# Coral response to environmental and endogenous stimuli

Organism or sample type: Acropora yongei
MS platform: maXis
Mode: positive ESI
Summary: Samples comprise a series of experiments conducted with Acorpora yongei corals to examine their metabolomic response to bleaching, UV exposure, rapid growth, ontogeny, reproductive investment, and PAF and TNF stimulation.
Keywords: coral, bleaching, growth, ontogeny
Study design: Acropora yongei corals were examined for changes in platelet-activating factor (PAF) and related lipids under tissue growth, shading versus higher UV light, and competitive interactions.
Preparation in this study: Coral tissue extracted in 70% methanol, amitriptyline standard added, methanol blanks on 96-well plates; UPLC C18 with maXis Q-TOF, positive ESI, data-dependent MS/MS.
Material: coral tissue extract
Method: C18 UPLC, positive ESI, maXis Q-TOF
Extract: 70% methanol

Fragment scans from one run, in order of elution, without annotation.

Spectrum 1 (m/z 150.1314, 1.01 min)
135.106 100
134.098 62
120.083 41
121.086 21
134.949 21
136.107 18
91.055 17
106.010 16
150.132 14
128.006 14
148.109 14
145.957 13
116.059 12
116.933 12
117.071 12
123.012 12
108.078 8

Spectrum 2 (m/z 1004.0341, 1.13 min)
943.995 100
944.993 32
693.570 24
135.007 22
944.126 19
779.246 16
930.296 13
946.057 13
945.129 12
435.019 9
952.418 9
945.215 8
946.978 8
925.452 8
942.897 8
580.139 7
949.993 7
948.178 6
943.893 5
945.563 5

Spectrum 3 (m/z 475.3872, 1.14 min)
207.071 100
223.065 87
200.062 45
133.051 44
473.323 41
202.055 38
209.071 37
224.069 35
149.046 28
227.088 24
359.860 23
341.886 22
377.923 22
350.394 21
414.257 20
167.058 20
361.799 20
306.343 19
414.763 19
453.148 19
266.928 18
307.863 18
290.865 18
302.153 18
348.868 17
361.829 17
226.071 17
168.062 17
407.894 17
423.724 17
473.066 17
311.190 17
330.859 16
355.205 16
225.055 16
225.077 16

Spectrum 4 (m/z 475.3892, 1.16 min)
223.065 100
207.070 85
473.325 49
149.046 47
200.065 33
225.083 33
208.069 32
209.069 32
202.062 30
225.063 27
167.052 23
350.849 22
366.981 22
341.904 22
416.045 21
224.069 20
346.423 20
340.360 19
406.841 18
207.029 18
241.068 18
168.055 18
151.032 17
326.915 17
338.988 17
276.894 17
404.993 17
406.801 17
336.892 17
330.888 16
414.277 16
327.890 16
169.039 15
201.062 15
233.074 15
271.129 15

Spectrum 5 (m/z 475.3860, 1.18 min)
223.067 100
207.072 60
149.045 41
224.071 28
225.078 26
473.323 25
202.066 21
167.052 20
281.192 17
133.050 17
327.905 16
334.878 15
225.050 14
337.868 14
319.886 14
394.007 14
226.078 13
209.056 13
236.963 13
348.385 13
200.064 12
166.087 12
239.091 12
355.231 12
319.395 11
361.837 11
347.175 11
152.042 11
313.204 10
339.215 10
276.073 10
368.840 10
211.066 10
407.817 10
208.073 10
337.192 10

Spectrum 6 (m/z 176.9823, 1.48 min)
138.954 100
156.964 66
176.981 66
140.962 63
116.932 62
122.952 55
134.941 33
150.956 32
174.974 30
157.974 23
88.999 23
152.956 21
117.986 19
146.974 19
138.988 18
172.969 17
120.951 17
123.952 16
139.968 16
116.996 15
158.971 15
168.964 14
107.048 14
145.103 14
101.956 14
106.966 14
100.954 13
128.949 13
157.956 13
159.971 13
160.979 12
96.943 12
142.903 11
115.058 10
169.933 10
154.984 10

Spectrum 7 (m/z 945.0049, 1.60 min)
944.995 100
450.356 55
580.403 33
752.208 33
921.980 30
942.647 29
826.633 28
887.621 26
759.079 24
838.993 22
902.015 18

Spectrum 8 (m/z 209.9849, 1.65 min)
133.979 100
97.959 73
172.969 72
158.972 58
142.987 48
134.941 44
115.970 34
170.966 33
140.961 19
136.950 19
124.972 18
102.959 17
118.939 17
145.948 17
88.956 16
104.944 16
178.925 16
193.959 16
106.968 16
179.947 16
141.960 16
115.993 15
194.910 15
171.037 15
172.997 15
168.954 15
176.981 15
167.037 14
98.996 14
132.976 14
196.921 14
128.997 14
135.941 13
116.934 13
110.979 13
121.984 13

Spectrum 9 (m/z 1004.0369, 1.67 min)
943.995 100
944.998 36
745.857 25
747.750 22
946.007 14
889.265 14
872.966 13
871.391 11
949.375 7
772.821 5

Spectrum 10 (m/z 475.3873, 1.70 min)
223.066 100
473.319 51
133.050 51
207.068 47
149.046 39
225.079 25
200.065 25
473.350 25
407.324 17
150.068 17
341.353 16
135.005 16
330.006 15
227.077 15
168.057 14
151.023 14
235.905 14
207.104 14
202.061 13
140.018 13
224.066 13
226.054 13
330.389 13
368.909 13
412.861 13
357.870 12
389.108 12
167.057 12
229.030 12
358.868 12
304.917 12
426.404 12
208.073 11
348.059 11
415.356 11
200.093 11

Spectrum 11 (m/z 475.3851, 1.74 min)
207.069 100
473.318 70
223.064 62
149.046 61
320.887 25
284.187 25
388.837 23
213.947 22
224.068 21
136.050 21
225.079 20
337.375 20
342.835 20
200.063 20
339.865 19
150.009 19
150.054 19
386.862 19
264.939 18
301.144 18
382.183 18
447.245 18
364.898 18
208.076 17
336.363 17
295.890 17
319.192 17
442.824 17
135.049 17
167.052 17
363.326 17
151.047 17
209.070 17
414.901 17
133.050 16
162.019 16

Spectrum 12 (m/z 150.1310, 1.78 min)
135.103 100
134.097 49
120.084 30
121.084 12
136.112 11
136.975 10
150.132 10
106.968 10
106.066 10
93.074 9
118.070 9
134.987 8
108.084 8
146.901 8
148.114 8
136.041 5
135.160 4
136.164 4

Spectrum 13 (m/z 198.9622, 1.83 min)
140.961 100
156.964 93
138.955 91
122.949 81
158.972 81
116.932 57
174.975 51
134.945 35
152.955 29
150.955 28
176.983 27
149.985 19
110.973 17
191.985 17
148.974 16
118.922 16
101.946 16
139.952 16
194.909 15
96.942 15
168.961 15
127.011 14
157.968 13
136.938 13
175.963 13
111.979 12
177.983 12
178.927 12
188.865 12
120.955 12
94.998 11
97.973 11
151.961 11
151.118 10
113.972 10
181.926 10

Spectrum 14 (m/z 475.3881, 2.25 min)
223.064 100
207.069 98
208.071 52
473.319 39
224.063 34
149.045 33
200.066 24
242.076 21
340.952 20
330.328 19
131.000 19
428.860 19
209.067 19
112.038 18
358.317 18
331.352 18
134.049 17
327.923 17
367.378 17
201.000 16
313.849 16
341.908 16
225.075 16
240.096 16
378.814 16
158.089 15
269.119 15
133.052 15
399.951 15
406.850 15
362.852 15
226.074 14
396.860 14
167.056 14
202.061 14
267.107 14

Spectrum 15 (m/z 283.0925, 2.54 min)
136.064 100
242.924 63
263.901 34
271.909 30
119.037 28
231.936 28
258.906 27
269.924 27
233.898 27
212.892 25
215.884 25
190.930 25
203.136 24
239.944 24
251.906 24
255.943 24
184.953 24
163.149 23
242.885 23
202.938 22
120.033 21
195.024 21
155.080 21
211.955 21
221.941 21
198.911 21
208.918 21
260.979 21
262.920 20
136.117 20
167.902 20
188.963 20
204.927 20
185.934 19
244.921 19
243.049 19

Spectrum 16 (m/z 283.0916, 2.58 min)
136.064 100
232.928 31
195.915 22
216.985 19
107.089 18
119.037 18
258.167 18
262.928 17
261.915 17
207.927 17
239.760 17
136.943 16
269.913 16
182.939 16
187.064 16
190.040 16
221.953 16
266.961 16
236.905 16
240.043 16
243.904 16
244.948 15
244.913 15
202.043 14
226.899 14
245.901 14
167.001 14
251.938 14
151.008 14
228.882 14
201.901 14
207.081 14
208.970 14
120.037 13
147.111 13
148.990 13

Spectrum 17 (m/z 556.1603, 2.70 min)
136.063 100
450.931 16
425.101 14
395.846 13
119.037 12
137.061 12
418.716 12
266.197 11
322.361 11
446.361 11
414.970 10
420.898 10
207.076 10
403.864 10
214.165 10
458.766 10
200.997 10
553.794 10
134.036 8
382.323 8
462.302 8
398.833 8
445.869 8
309.118 8
419.189 8
510.295 8
234.108 8
353.115 7
390.861 7
425.069 7
127.055 7
456.871 7
467.877 7
551.193 6
517.739 6
432.900 5

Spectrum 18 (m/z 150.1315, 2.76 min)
135.105 100
134.097 72
136.107 32
116.932 15
135.035 15
106.066 15
120.082 15
95.073 14
107.072 14
108.078 14
134.946 14
88.954 13
121.086 13
132.080 12
115.054 11
125.022 11
118.965 10
133.872 10
104.909 10

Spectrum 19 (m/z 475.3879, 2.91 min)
223.065 100
207.070 70
473.319 51
133.049 29
129.101 28
209.063 23
149.047 22
321.832 22
311.109 21
226.080 19
354.770 18
450.960 18
208.071 17
333.176 17
220.068 17
385.880 17
320.876 16
328.146 16
343.057 16
303.271 16
134.047 16
281.109 16
410.865 16
97.073 15
239.144 15
170.060 15
240.919 15
150.046 14
167.055 14
217.067 14
382.875 14
339.945 14
343.964 14
394.809 14
397.320 14
165.101 14

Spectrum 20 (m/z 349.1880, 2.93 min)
290.894 100
222.894 86
313.366 63
280.932 61
324.372 61
306.876 59
170.073 58
230.926 58
194.913 55
269.915 54
136.076 53
159.088 52
128.105 51
103.058 50
250.058 50
196.093 47
157.893 47
248.911 47
261.890 47
277.133 47
131.087 46
266.142 45
127.089 43
185.950 42
214.162 42
331.222 42
190.018 42
246.921 42
299.909 41
329.901 41
182.098 40
330.892 40
136.010 39
225.050 39
174.953 38
288.180 38

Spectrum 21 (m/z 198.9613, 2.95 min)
138.952 100
158.972 87
156.963 85
122.951 74
176.980 69
174.977 42
140.961 39
116.932 32
141.967 30
150.953 22
120.951 20
128.952 18
194.913 17
157.969 16
134.945 15
114.917 15
139.954 15
152.954 14
161.968 13
151.954 12
130.066 12
194.989 12
148.982 12
162.985 11
117.927 11
160.210 11
144.078 11
175.968 11
177.974 11
141.063 10
101.954 10
156.882 10
123.954 10
176.898 9
103.945 7
168.960 7

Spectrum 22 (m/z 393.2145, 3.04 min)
393.213 100
303.186 22
312.912 21
149.024 19
364.952 16
370.121 16
112.091 14
349.359 14
267.159 13
221.947 13
140.072 12
194.912 12
354.882 12
348.367 12
310.172 11
270.883 11
156.118 11
281.910 11
224.913 11
266.970 10
380.236 10
251.960 10
301.161 10
318.901 10
346.142 10
210.971 10
277.885 9
296.167 9
305.111 9
338.864 9
296.896 9
325.143 9
224.105 9
264.877 9
284.902 9
326.897 9

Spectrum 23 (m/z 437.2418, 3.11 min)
437.237 100
224.898 11
312.902 11
161.136 10
260.908 10
302.873 10
350.342 10
377.037 10
325.818 9
326.667 9
363.167 9
120.083 9
155.088 9
307.043 9
229.994 8
281.888 8
305.233 8
320.898 8
246.937 8
395.870 8
201.062 8
223.884 8
313.212 8
139.037 8
289.906 8
320.082 8
398.201 8
307.086 8
347.272 8
379.180 7
358.894 7
418.358 7
142.062 7
288.853 7
327.869 7
314.209 7

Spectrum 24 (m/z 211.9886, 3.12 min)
115.971 100
124.977 71
106.963 67
133.981 59
142.987 56
97.958 34
194.909 30
140.957 29
186.965 29
125.983 28
116.966 24
124.083 23
142.951 22
143.983 22
168.952 21
137.944 21
185.961 21
154.964 20
163.962 20
174.099 20
173.962 20
141.049 19
120.935 19
163.039 19
107.954 18
135.976 18
170.962 18
128.983 18
150.054 17
169.950 17
144.004 17
153.050 17
168.933 17
196.903 17
96.992 16
164.011 16

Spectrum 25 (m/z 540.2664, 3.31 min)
498.501 100
451.495 44
507.492 42
480.482 34
489.483 28
424.310 25
365.028 19
499.481 19
103.062 19
442.976 19
135.003 18
419.927 18
352.999 18
395.478 18
448.217 18
466.797 18
507.619 18
540.274 17
420.943 17
498.990 17
463.282 16
464.508 16
380.741 16
519.017 15
386.474 15
394.920 15
424.964 15
464.024 15
442.479 15
443.490 15
393.849 15
448.989 15
478.126 15
508.000 15
516.495 15
206.083 14

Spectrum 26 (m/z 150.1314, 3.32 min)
135.105 100
134.099 96
120.083 59
136.110 21
116.931 16
93.072 11
119.073 11
107.070 11
134.943 10
137.109 10
92.051 10
138.946 10
118.064 9
148.114 8
132.082 8
106.066 7
94.063 6
90.907 5
134.908 5
134.982 4

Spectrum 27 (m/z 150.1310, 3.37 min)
135.108 100
134.098 49
120.081 17
150.132 12
116.933 11
134.948 9
106.068 7
107.072 7
121.093 7
122.099 7
92.051 6
104.011 6
148.117 6
109.994 6
118.066 6
118.932 6
136.106 5
105.070 4
133.088 4
115.051 4
121.067 3

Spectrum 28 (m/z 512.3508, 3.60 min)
171.114 100
284.199 55
143.119 23
326.210 22
285.204 20
239.177 20
229.159 17
330.921 17
510.304 16
294.898 16
117.075 15
199.181 15
299.864 14
396.357 14
157.137 14
164.922 13
230.175 13
306.883 13
172.122 12
387.042 12
420.882 12
116.074 12
230.154 12
338.868 12
431.460 12
213.163 12
370.878 12
258.941 11
231.930 11
310.937 11
354.935 11
366.855 10
228.169 10
250.947 10
351.878 10
211.182 10

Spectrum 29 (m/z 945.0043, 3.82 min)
944.993 100
700.742 51
135.005 49
124.041 41
772.881 37
743.141 31
107.964 30
689.754 30
724.815 29
932.014 27
253.107 26
850.578 25
942.933 24
126.005 20
853.099 20
738.353 17
926.935 14

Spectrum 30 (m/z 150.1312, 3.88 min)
135.106 100
134.099 47
120.081 17
150.129 14
107.076 9
136.110 6
121.088 6
116.931 6
93.064 4
105.060 4
122.093 4
122.953 4
121.145 4
123.103 4
134.942 4
106.070 4
110.978 4
137.110 4
95.067 3
108.076 3
136.164 3
138.972 3
137.166 2

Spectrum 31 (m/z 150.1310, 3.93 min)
135.105 100
134.098 53
150.129 32
120.082 21
136.109 17
106.069 13
132.080 11
134.952 10
97.993 8
116.930 7
144.968 7
115.060 7
108.086 6
117.936 6
107.070 6
98.968 6
122.096 5
117.056 4
107.949 4
108.901 4
138.943 4
125.992 4

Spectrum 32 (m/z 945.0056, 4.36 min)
945.017 100
939.210 84
157.084 78
697.617 63
481.863 52
885.962 52
181.087 51
720.216 49
830.845 49
940.949 49
635.916 45
800.602 42
901.789 42
711.441 39
835.768 39
780.864 38
294.977 36
569.290 36
772.312 35
586.913 30
820.654 21
796.614 20
626.127 18
730.873 18

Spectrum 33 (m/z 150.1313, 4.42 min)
135.105 100
134.098 51
120.082 19
136.108 12
107.075 8
121.085 7
106.066 6
90.991 5
98.966 4
108.080 4
138.955 4
128.958 4
134.903 4
123.101 4
131.084 3
106.004 3
125.102 3
120.955 3
124.078 3
133.086 3
92.055 3
104.052 3
118.064 3
110.973 3
91.055 2

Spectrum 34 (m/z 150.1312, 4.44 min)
135.106 100
134.098 74
150.130 15
120.081 11
108.082 10
121.087 7
136.110 6
138.960 5
116.934 5
118.066 5
107.076 4
115.969 4
102.105 4
93.074 4
94.065 4
103.054 4
148.111 4
139.068 3
91.059 3
106.062 3
136.975 3
105.060 3
119.076 3
117.054 3
137.022 2

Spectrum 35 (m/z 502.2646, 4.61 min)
162.023 100
163.029 36
179.049 33
144.067 30
238.164 30
245.064 29
342.189 26
341.187 26
339.832 25
410.471 25
378.871 24
360.816 23
169.107 23
333.918 22
377.177 22
403.857 22
421.111 22
121.099 22
212.166 22
170.029 21
410.329 21
145.063 20
394.837 20
449.352 19
107.085 19
366.863 19
239.178 18
189.029 18
360.370 18
461.806 18
289.039 18
195.125 17
291.073 17
294.867 17
315.170 17
353.811 17

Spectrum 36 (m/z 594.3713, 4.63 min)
576.357 100
104.107 73
577.353 42
594.363 35
558.342 29
559.350 28
370.152 20
117.097 19
430.436 19
400.919 17
439.793 17
365.047 16
132.106 16
133.107 15
518.299 15
140.140 15
578.350 13
396.861 13
142.022 13
372.933 13
426.285 13
442.494 13
135.079 12
579.752 12
224.150 12
386.209 12
421.838 12
178.108 11
353.916 11
589.293 11
510.790 11
303.927 11
278.184 11
530.745 11
571.073 11
163.105 10

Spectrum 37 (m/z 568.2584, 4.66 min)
277.179 100
351.216 26
249.188 16
352.215 16
137.063 15
278.185 12
425.849 11
364.970 11
206.185 10
221.192 10
452.944 10
138.064 10
231.175 10
368.824 10
511.856 10
173.021 9
480.488 9
312.968 9
189.125 9
161.131 9
359.090 9
441.138 8
495.833 8
489.023 8
422.880 8
451.476 8
417.784 8
383.471 7
125.065 7
213.162 7
250.187 7
371.869 7
412.800 7
203.951 7
395.485 7
181.116 7

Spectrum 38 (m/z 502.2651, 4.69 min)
162.022 100
144.065 83
488.305 62
256.172 60
341.194 54
180.175 46
130.053 35
395.866 35
107.088 34
420.057 33
487.256 33
455.906 33
393.789 31
485.194 31
98.066 30
299.147 30
429.235 30
179.051 29
144.018 27
279.001 27
408.847 27
191.142 27
279.150 27
181.044 26
368.144 26
393.205 26
291.066 26
427.231 26
486.254 26
489.297 26
95.087 24
116.017 24
145.059 24
357.877 24
366.683 24
212.152 23

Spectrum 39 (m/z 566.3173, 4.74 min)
277.183 100
351.216 84
184.075 72
278.183 64
431.179 32
352.225 31
249.186 31
231.174 30
432.192 25
320.317 25
185.081 25
422.762 22
419.947 20
122.107 19
472.343 19
111.046 19
468.308 19
427.485 18
137.059 18
450.234 18
365.218 18
134.102 17
433.203 15
396.868 15
415.071 15
530.872 15
308.894 15
487.541 15
173.016 14
430.886 14
250.197 14
414.431 14
364.203 14
186.019 14
212.912 14
431.221 14

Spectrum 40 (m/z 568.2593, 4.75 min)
277.182 100
351.218 57
249.186 46
137.062 19
278.186 15
231.175 14
184.079 12
446.492 11
414.926 11
318.201 10
111.047 10
364.210 10
223.152 9
352.218 8
135.116 8
448.803 8
384.259 8
106.047 8
431.181 8
382.159 7
330.845 7
411.354 7
151.109 7
175.151 7
186.018 7
260.059 7
193.995 6
241.164 6
537.231 6
401.150 6
451.167 6
173.016 6
189.016 6
385.259 6
431.804 6
432.201 6
